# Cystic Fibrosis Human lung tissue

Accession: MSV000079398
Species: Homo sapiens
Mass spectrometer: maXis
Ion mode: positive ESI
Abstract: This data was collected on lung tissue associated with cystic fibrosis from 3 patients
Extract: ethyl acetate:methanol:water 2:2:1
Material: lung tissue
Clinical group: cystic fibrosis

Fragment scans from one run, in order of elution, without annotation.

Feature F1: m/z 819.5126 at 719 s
91.055 | 0.04
149.135 | 0.04
175.151 | 0.04
177.160 | 0.05
184.073 | 0.34
185.073 | 0.09
186.078 | 0.04
195.002 | 0.52
196.006 | 0.04
203.181 | 0.04
247.237 | 0.06
265.248 | 0.04
313.271 | 0.06
337.271 | 0.07
338.271 | 0.04
339.288 | 1.00
340.291 | 0.34
341.293 | 0.08
363.289 | 0.70
364.291 | 0.26
365.301 | 0.06
366.304 | 0.04
385.271 | 0.04
459.247 | 0.11
461.202 | 0.09
463.216 | 0.06
483.248 | 0.12
625.517 | 0.11
626.518 | 0.32
627.525 | 0.24
628.525 | 0.06
647.497 | 0.06
815.700 | 0.04
816.699 | 0.07
817.494 | 0.14
819.517 | 0.59

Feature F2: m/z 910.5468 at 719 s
198.975 | 0.09
203.049 | 0.03
203.175 | 0.04
265.007 | 0.04
283.020 | 1.00
284.021 | 0.11
286.995 | 0.07
341.307 | 0.08
342.312 | 0.03
343.312 | 0.03
443.253 | 0.06
463.226 | 0.05
627.532 | 0.07
628.540 | 0.15
629.540 | 0.15
630.541 | 0.03
649.523 | 0.12
650.525 | 0.05
841.495 | 0.06
842.509 | 0.06
843.515 | 0.06
907.518 | 0.05
908.499 | 0.04
910.548 | 0.32

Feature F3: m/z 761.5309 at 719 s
95.085 | 0.04
107.086 | 0.01
109.102 | 0.03
111.115 | 0.03
121.099 | 0.04
123.116 | 0.02
135.119 | 0.05
136.117 | 0.03
137.133 | 0.02
149.133 | 0.02
184.072 | 0.28
185.075 | 0.02
198.974 | 0.02
219.212 | 0.04
237.219 | 0.04
247.237 | 0.03
263.233 | 0.03
265.251 | 0.04
311.258 | 0.05
313.268 | 0.03
314.278 | 0.02
325.274 | 0.02
337.272 | 0.04
338.264 | 0.01
339.287 | 0.07
340.290 | 0.01
573.506 | 0.02
575.503 | 1.00
576.506 | 0.39
757.555 | 0.02
758.567 | 0.03

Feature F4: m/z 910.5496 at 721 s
175.148 | 0.03
184.074 | 0.03
198.974 | 0.03
203.054 | 0.04
203.179 | 0.04
241.201 | 0.03
265.005 | 0.06
267.266 | 0.03
269.232 | 0.03
283.018 | 1.00
284.025 | 0.13
285.019 | 0.02
286.988 | 0.08
287.990 | 0.02
341.305 | 0.14
342.311 | 0.07
443.252 | 0.02
463.223 | 0.02
625.257 | 0.03
627.531 | 0.15
628.541 | 0.14
629.543 | 0.20
630.542 | 0.05
649.518 | 0.09
650.518 | 0.03
651.519 | 0.02
841.498 | 0.04
843.508 | 0.02
907.525 | 0.04
908.528 | 0.05
910.549 | 0.32

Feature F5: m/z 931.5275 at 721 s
184.078 | 0.08
265.004 | 0.07
283.019 | 0.11
286.989 | 1.00
287.994 | 0.10
304.997 | 0.11
471.243 | 0.05
527.289 | 0.14
647.250 | 0.07
651.521 | 0.06
653.550 | 0.31
654.558 | 0.17
791.469 | 0.07
792.478 | 0.09
928.462 | 0.06
931.525 | 0.61

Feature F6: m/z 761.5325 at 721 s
95.087 | 0.02
109.102 | 0.05
121.102 | 0.02
123.119 | 0.02
133.100 | 0.01
135.116 | 0.02
149.133 | 0.02
161.133 | 0.02
184.073 | 0.18
237.225 | 0.02
239.237 | 0.01
245.225 | 0.01
263.237 | 0.01
265.248 | 0.02
311.255 | 0.02
313.273 | 0.05
325.274 | 0.02
337.273 | 0.03
339.289 | 0.04
575.502 | 1.00
576.505 | 0.25
577.517 | 0.02
747.519 | 0.01
757.544 | 0.01
758.563 | 0.01
759.567 | 0.02

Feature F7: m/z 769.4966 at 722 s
95.085 | 0.04
121.102 | 0.03
124.998 | 0.04
149.132 | 0.03
151.150 | 0.05
176.993 | 0.06
184.073 | 0.39
185.078 | 0.05
195.002 | 0.61
196.004 | 0.09
198.972 | 0.03
239.235 | 0.05
265.251 | 0.03
337.272 | 0.07
338.273 | 0.04
339.288 | 0.06
459.254 | 0.03
513.271 | 0.04
575.501 | 0.21
576.502 | 0.59
577.510 | 0.33
578.510 | 0.10
597.487 | 0.05
598.489 | 0.03
599.504 | 0.03
600.504 | 0.03
737.497 | 0.03
766.472 | 0.04
766.536 | 0.18
767.540 | 0.14
769.497 | 1.00

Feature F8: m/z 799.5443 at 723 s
146.980 | 0.06
184.073 | 1.00
185.074 | 0.05
195.003 | 0.07
265.241 | 0.05
338.273 | 0.06
339.285 | 0.11
363.287 | 0.15
364.285 | 0.05
365.267 | 0.05
597.486 | 0.07
617.441 | 0.06
619.478 | 0.05
628.511 | 0.05
645.484 | 0.05
795.514 | 0.10
796.522 | 0.16
797.515 | 0.06
799.540 | 0.05

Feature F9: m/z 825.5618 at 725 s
146.980 | 0.07
184.073 | 1.00
185.077 | 0.12
339.287 | 0.27
340.295 | 0.15
341.301 | 0.07
385.272 | 0.07
389.299 | 0.13
483.249 | 0.10
484.248 | 0.06
643.457 | 0.07
644.462 | 0.08
808.581 | 0.06
809.585 | 0.06
821.530 | 0.16
822.532 | 0.12

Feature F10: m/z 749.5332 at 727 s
95.084 | 0.02
109.100 | 0.04
111.119 | 0.04
121.100 | 0.03
137.129 | 0.03
146.980 | 0.06
149.135 | 0.03
151.149 | 0.03
184.074 | 0.33
185.077 | 0.04
239.241 | 0.04
266.254 | 0.03
313.273 | 0.90
314.279 | 0.30
315.277 | 0.04
339.289 | 1.00
340.292 | 0.26
341.294 | 0.11
433.233 | 0.03
563.510 | 0.08
564.500 | 0.03
575.501 | 0.10
576.508 | 0.03
577.511 | 0.03
578.532 | 0.04
746.517 | 0.02
746.593 | 0.03
747.598 | 0.03

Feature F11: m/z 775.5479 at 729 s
109.101 | 0.02
121.100 | 0.02
135.116 | 0.02
146.979 | 0.03
149.132 | 0.02
184.073 | 0.41
247.244 | 0.02
265.255 | 0.02
313.272 | 0.10
314.279 | 0.03
325.269 | 0.01
337.272 | 0.02
339.289 | 1.00
340.292 | 0.21
341.295 | 0.08
415.212 | 0.02
433.233 | 0.06
434.237 | 0.02
459.245 | 0.05
460.246 | 0.06
571.470 | 0.02
601.518 | 0.04
602.519 | 0.02
603.531 | 0.02
771.513 | 0.13
772.521 | 0.14
773.518 | 0.07

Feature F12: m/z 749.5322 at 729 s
135.112 | 0.04
146.982 | 0.03
184.073 | 0.42
185.073 | 0.05
265.256 | 0.03
311.256 | 0.06
313.273 | 1.00
314.277 | 0.23
315.284 | 0.06
339.289 | 0.98
340.292 | 0.21
341.300 | 0.05
433.229 | 0.03
496.331 | 0.03
563.503 | 0.06
575.506 | 0.06
576.510 | 0.03
577.512 | 0.03
678.489 | 0.04
713.511 | 0.03
746.528 | 0.03
746.608 | 0.05
747.591 | 0.04

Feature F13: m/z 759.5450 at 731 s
98.982 | 0.05
124.998 | 0.06
184.073 | 1.00
185.077 | 0.22
186.076 | 0.06
195.002 | 0.06
339.287 | 0.35
340.292 | 0.08
755.540 | 0.40
756.543 | 0.26
757.535 | 0.08

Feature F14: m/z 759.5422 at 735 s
121.099 | 0.03
125.000 | 0.03
184.073 | 1.00
185.077 | 0.19
186.077 | 0.06
339.289 | 0.14
340.294 | 0.06
341.297 | 0.02
573.470 | 0.01
575.493 | 0.02
704.552 | 0.02
739.526 | 0.02
755.540 | 0.32
756.543 | 0.15
757.545 | 0.09

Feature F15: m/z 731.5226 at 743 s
125.001 | 0.08
184.073 | 1.00
185.074 | 0.09
186.076 | 0.03
313.269 | 0.06
339.287 | 0.06
713.515 | 0.04
714.510 | 0.03
727.505 | 0.06
728.517 | 0.46
729.525 | 0.19
731.523 | 0.04

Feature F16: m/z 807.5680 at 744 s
124.998 | 0.04
135.120 | 0.04
184.073 | 1.00
185.075 | 0.05
625.520 | 0.06
705.522 | 0.04
803.544 | 0.09
804.557 | 0.09
805.486 | 0.06
805.548 | 0.16
807.561 | 0.13

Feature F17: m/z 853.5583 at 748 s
184.073 | 1.00
577.517 | 0.19
578.530 | 0.06
851.659 | 0.06
853.548 | 0.06

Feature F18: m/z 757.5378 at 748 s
125.001 | 0.09
155.010 | 0.02
184.073 | 1.00
185.077 | 0.10
186.077 | 0.02
195.001 | 0.02
313.277 | 0.02
339.287 | 0.34
340.293 | 0.08
704.514 | 0.02
705.534 | 0.02
727.554 | 0.02
739.518 | 0.08
740.532 | 0.02
754.539 | 0.27
755.540 | 0.19

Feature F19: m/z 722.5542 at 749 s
146.981 | 0.17
184.071 | 0.05
362.245 | 0.03
521.455 | 0.05
543.443 | 0.04
560.475 | 0.03
560.518 | 0.03
585.481 | 0.03
722.553 | 1.00

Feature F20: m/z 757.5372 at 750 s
104.105 | 0.02
109.100 | 0.02
121.098 | 0.03
124.999 | 0.06
135.120 | 0.01
149.133 | 0.02
155.010 | 0.02
184.073 | 1.00
185.076 | 0.05
337.273 | 0.03
339.287 | 0.27
340.292 | 0.06
341.310 | 0.03
415.032 | 0.02
726.507 | 0.04
727.509 | 0.02
739.528 | 0.04
740.523 | 0.02
753.526 | 0.02
754.539 | 0.22
755.540 | 0.20
757.534 | 0.03

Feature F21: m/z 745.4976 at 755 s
104.105 | 0.04
109.102 | 0.05
125.000 | 0.05
137.131 | 0.05
176.993 | 0.09
184.073 | 0.61
185.073 | 0.06
195.002 | 0.75
196.003 | 0.07
239.236 | 0.06
314.275 | 0.08
339.288 | 0.04
551.499 | 0.20
552.505 | 0.37
553.510 | 0.21
554.517 | 0.06
577.515 | 0.11
742.530 | 0.16
743.541 | 0.15
745.497 | 1.00

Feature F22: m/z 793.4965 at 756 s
95.082 | 0.02
146.980 | 0.03
149.133 | 0.02
155.011 | 0.02
176.990 | 0.03
184.072 | 0.25
185.076 | 0.05
189.162 | 0.02
198.974 | 0.32
216.985 | 0.05
248.238 | 0.02
327.225 | 0.02
337.273 | 0.22
338.272 | 0.04
339.289 | 1.00
340.291 | 0.28
341.303 | 0.15
342.306 | 0.05
459.249 | 0.06
489.264 | 0.02
511.243 | 0.02
515.275 | 0.03
601.524 | 0.02
602.510 | 0.02
603.533 | 0.14
604.533 | 0.05
605.543 | 0.03
726.504 | 0.03
739.529 | 0.12
740.531 | 0.05
741.534 | 0.02
757.536 | 0.06
758.539 | 0.02
776.545 | 0.03
789.600 | 0.02
793.497 | 0.33

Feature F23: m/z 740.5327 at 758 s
95.087 | 0.05
109.101 | 0.03
123.120 | 0.03
146.981 | 0.03
151.149 | 0.03
184.073 | 0.20
185.076 | 0.03
221.217 | 0.02
239.235 | 0.11
240.242 | 0.02
257.247 | 0.02
313.272 | 0.09
551.501 | 1.00
552.503 | 0.41
553.510 | 0.09
554.506 | 0.03
599.499 | 0.10
600.510 | 0.04
601.484 | 0.02
730.552 | 0.03
740.523 | 0.07

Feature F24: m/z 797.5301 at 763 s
123.110 | 0.06
176.994 | 0.07
184.073 | 0.30
195.003 | 0.75
196.008 | 0.04
198.974 | 0.26
216.983 | 0.04
265.250 | 0.07
266.251 | 0.05
337.277 | 0.04
338.285 | 0.04
339.290 | 0.25
340.293 | 0.27
341.294 | 0.06
361.268 | 0.07
437.198 | 0.05
441.243 | 0.13
459.246 | 0.17
460.257 | 0.09
489.262 | 0.09
533.288 | 0.07
603.532 | 0.13
604.540 | 0.37
605.541 | 0.22
606.545 | 0.06
607.542 | 0.04
625.502 | 0.07
627.538 | 0.05
726.487 | 0.06
740.532 | 0.09
772.527 | 0.04
793.494 | 0.31
794.502 | 0.29
794.610 | 0.06
795.492 | 0.11
797.526 | 1.00

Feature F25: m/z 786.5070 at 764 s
120.964 | 0.09
125.083 | 0.06
146.981 | 0.11
184.073 | 1.00
185.076 | 0.20
186.078 | 0.06
337.271 | 0.07
339.283 | 0.06
599.494 | 0.07
603.518 | 0.04
623.511 | 0.07
645.476 | 0.05
646.499 | 0.08
730.538 | 0.07
752.525 | 0.08
782.557 | 0.25
783.568 | 0.10
786.503 | 0.25

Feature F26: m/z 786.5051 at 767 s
146.986 | 0.03
184.073 | 1.00
185.075 | 0.14
186.076 | 0.08
195.006 | 0.04
313.272 | 0.04
339.284 | 0.04
447.246 | 0.03
459.243 | 0.03
599.495 | 0.03
600.505 | 0.03
623.488 | 0.05
645.488 | 0.05
731.536 | 0.03
753.523 | 0.04
780.567 | 0.04
781.555 | 0.04
782.557 | 0.18
783.549 | 0.13
784.575 | 0.05
786.499 | 0.22

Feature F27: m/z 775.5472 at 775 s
123.117 | 0.03
125.001 | 0.05
146.981 | 0.11
184.073 | 1.00
195.002 | 0.44
196.003 | 0.04
198.974 | 0.03
265.253 | 0.04
337.267 | 0.03
339.288 | 0.12
341.298 | 0.03
465.243 | 0.03
569.455 | 0.03
573.495 | 0.03
577.521 | 0.06
578.527 | 0.07
590.534 | 0.03
595.477 | 0.05
603.534 | 0.20
604.532 | 0.09
719.459 | 0.03
726.518 | 0.04
727.490 | 0.04
752.515 | 0.06
771.511 | 0.30
772.518 | 0.25
772.596 | 0.05
773.518 | 0.11

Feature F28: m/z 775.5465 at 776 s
107.086 | 0.06
124.997 | 0.05
135.118 | 0.04
146.982 | 0.17
164.005 | 0.03
184.073 | 1.00
195.002 | 0.47
196.002 | 0.06
197.005 | 0.05
263.245 | 0.04
339.286 | 0.14
340.290 | 0.04
441.229 | 0.06
573.483 | 0.07
577.520 | 0.04
578.521 | 0.03
595.475 | 0.05
600.501 | 0.04
603.534 | 0.21
604.536 | 0.13
752.507 | 0.07
753.511 | 0.04
771.514 | 0.23
772.516 | 0.31
772.637 | 0.05
773.518 | 0.21
773.622 | 0.05

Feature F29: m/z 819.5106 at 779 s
146.980 | 0.11
176.991 | 0.07
184.072 | 0.19
195.001 | 0.09
198.973 | 0.57
199.974 | 0.08
200.983 | 0.04
216.986 | 0.07
267.265 | 0.04
341.303 | 0.11
342.312 | 0.05
363.291 | 0.09
463.223 | 0.11
481.231 | 0.06
515.275 | 0.10
569.460 | 0.09
627.533 | 0.32
628.536 | 0.16
629.533 | 0.06
630.556 | 0.08
693.451 | 0.05
752.515 | 0.16
753.513 | 0.07
815.661 | 0.04
815.684 | 0.11
816.707 | 0.09
819.513 | 1.00

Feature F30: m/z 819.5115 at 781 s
107.084 | 0.05
124.997 | 0.06
146.981 | 0.18
184.072 | 0.33
195.004 | 0.16
198.973 | 0.70
203.180 | 0.08
216.985 | 0.09
327.226 | 0.11
339.291 | 0.12
341.304 | 0.15
361.269 | 0.05
363.289 | 0.09
463.211 | 0.10
464.213 | 0.09
537.253 | 0.08
547.466 | 0.06
569.454 | 0.08
627.531 | 0.34
628.538 | 0.22
629.549 | 0.12
693.444 | 0.07
752.520 | 0.06
753.543 | 0.06
802.529 | 0.05
816.678 | 0.06
817.720 | 0.06
819.513 | 1.00

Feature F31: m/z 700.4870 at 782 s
184.072 | 1.00
700.483 | 0.12

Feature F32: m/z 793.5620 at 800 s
97.101 | 0.03
107.091 | 0.03
120.967 | 0.05
135.113 | 0.05
149.127 | 0.04
164.007 | 0.04
167.975 | 0.12
184.074 | 0.06
185.989 | 0.04
195.002 | 0.18
198.974 | 0.06
265.247 | 0.11
339.288 | 1.00
340.292 | 0.15
341.303 | 0.24
342.309 | 0.10
603.535 | 0.55
604.535 | 0.31
605.535 | 0.13
651.534 | 0.06
725.552 | 0.06
726.499 | 0.05
726.588 | 0.03
741.534 | 0.03
759.548 | 0.04
789.529 | 0.10
790.525 | 0.12
791.548 | 0.05

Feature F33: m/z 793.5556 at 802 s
107.087 | 0.06
120.969 | 0.06
164.009 | 0.03
167.978 | 0.06
184.072 | 0.19
185.075 | 0.04
195.004 | 0.04
198.970 | 0.07
265.251 | 0.06
266.260 | 0.07
339.288 | 1.00
340.293 | 0.26
341.304 | 0.32
342.311 | 0.08
542.483 | 0.04
549.478 | 0.03
603.534 | 0.41
604.537 | 0.24
605.543 | 0.11
648.503 | 0.06
649.504 | 0.03
651.534 | 0.06
652.538 | 0.06
725.557 | 0.03
759.545 | 0.03
784.479 | 0.03
788.498 | 0.03
789.517 | 0.10
790.522 | 0.11
791.526 | 0.03

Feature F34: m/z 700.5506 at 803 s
104.107 | 0.03
124.999 | 0.04
184.073 | 1.00
185.075 | 0.04
700.543 | 0.05

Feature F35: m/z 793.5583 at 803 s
95.087 | 0.03
120.967 | 0.04
121.098 | 0.03
135.118 | 0.04
146.981 | 0.04
149.132 | 0.05
153.130 | 0.03
163.150 | 0.03
167.978 | 0.03
184.073 | 0.15
195.003 | 0.05
198.975 | 0.07
247.237 | 0.06
265.254 | 0.07
337.275 | 0.03
339.289 | 1.00
340.290 | 0.25
341.303 | 0.34
342.306 | 0.06
603.534 | 0.58
604.538 | 0.27
605.541 | 0.08
627.515 | 0.04
648.497 | 0.05
651.546 | 0.09
666.470 | 0.03
667.477 | 0.03
725.553 | 0.04
741.550 | 0.06
746.496 | 0.03
759.569 | 0.03
778.554 | 0.05
789.524 | 0.07
789.621 | 0.03
790.519 | 0.10
791.530 | 0.07

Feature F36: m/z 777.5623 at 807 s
121.098 | 0.02
125.000 | 0.03
133.100 | 0.02
135.112 | 0.03
146.982 | 0.20
155.010 | 0.02
166.061 | 0.02
184.073 | 1.00
185.075 | 0.05
237.220 | 0.02
263.237 | 0.01
265.252 | 0.03
292.297 | 0.02
339.289 | 0.19
340.291 | 0.07
341.305 | 0.08
385.269 | 0.09
386.279 | 0.05
390.276 | 0.07
391.280 | 0.02
465.236 | 0.02
542.485 | 0.02
573.492 | 0.05
574.498 | 0.02
591.536 | 0.04
595.466 | 0.05
596.474 | 0.03
601.492 | 0.02
633.530 | 0.02
634.530 | 0.02
635.543 | 0.01
719.471 | 0.02
741.552 | 0.02
774.544 | 0.05
774.635 | 0.03
775.548 | 0.05

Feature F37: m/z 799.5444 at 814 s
120.965 | 0.04
146.983 | 0.15
176.993 | 0.06
184.072 | 0.39
185.078 | 0.06
195.004 | 0.18
226.959 | 0.06
339.287 | 0.41
340.290 | 0.21
341.301 | 0.13
342.308 | 0.25
343.321 | 0.07
441.232 | 0.04
443.257 | 0.20
459.248 | 0.13
461.260 | 0.37
462.266 | 0.09
604.525 | 0.05
742.539 | 0.07
796.505 | 0.05
797.528 | 0.23
799.545 | 1.00

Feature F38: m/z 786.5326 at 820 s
120.967 | 0.10
124.999 | 0.05
146.979 | 0.04
164.008 | 0.09
184.074 | 1.00
185.073 | 0.23
195.001 | 0.10
339.293 | 0.05
463.219 | 0.05
601.500 | 0.03
625.524 | 0.09
647.502 | 0.12
649.506 | 0.04
778.526 | 0.05
782.562 | 0.31
783.571 | 0.33
784.483 | 0.16
784.576 | 0.15
786.538 | 0.07

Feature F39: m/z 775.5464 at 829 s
146.983 | 0.54
184.074 | 1.00
185.080 | 0.09
339.289 | 0.39
340.296 | 0.10
341.301 | 0.17
342.308 | 0.09
385.273 | 0.11
386.270 | 0.07
390.283 | 0.08
542.497 | 0.12
573.484 | 0.19
574.495 | 0.14
591.546 | 0.09
595.472 | 0.34
596.470 | 0.09
603.523 | 0.07
633.532 | 0.08
719.462 | 0.15
720.466 | 0.06
725.559 | 0.10
741.534 | 0.16
752.518 | 0.09
756.540 | 0.06
773.527 | 0.12

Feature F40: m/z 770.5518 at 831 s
146.981 | 0.11
184.073 | 1.00
185.075 | 0.11
186.077 | 0.05
195.003 | 0.04
313.272 | 0.03
330.272 | 0.02
339.286 | 0.06
340.297 | 0.04
569.445 | 0.02
577.523 | 0.05
578.525 | 0.03
595.470 | 0.03
599.503 | 0.02
621.483 | 0.04
625.516 | 0.13
626.528 | 0.06
627.524 | 0.04
633.529 | 0.03
693.437 | 0.02
720.450 | 0.03
725.557 | 0.04
726.549 | 0.03
730.528 | 0.04
731.547 | 0.03
745.468 | 0.03
746.503 | 0.03
752.523 | 0.06
753.526 | 0.03
756.554 | 0.10
757.547 | 0.06
758.559 | 0.03
766.548 | 0.11
767.549 | 0.08
768.550 | 0.35
770.556 | 0.12
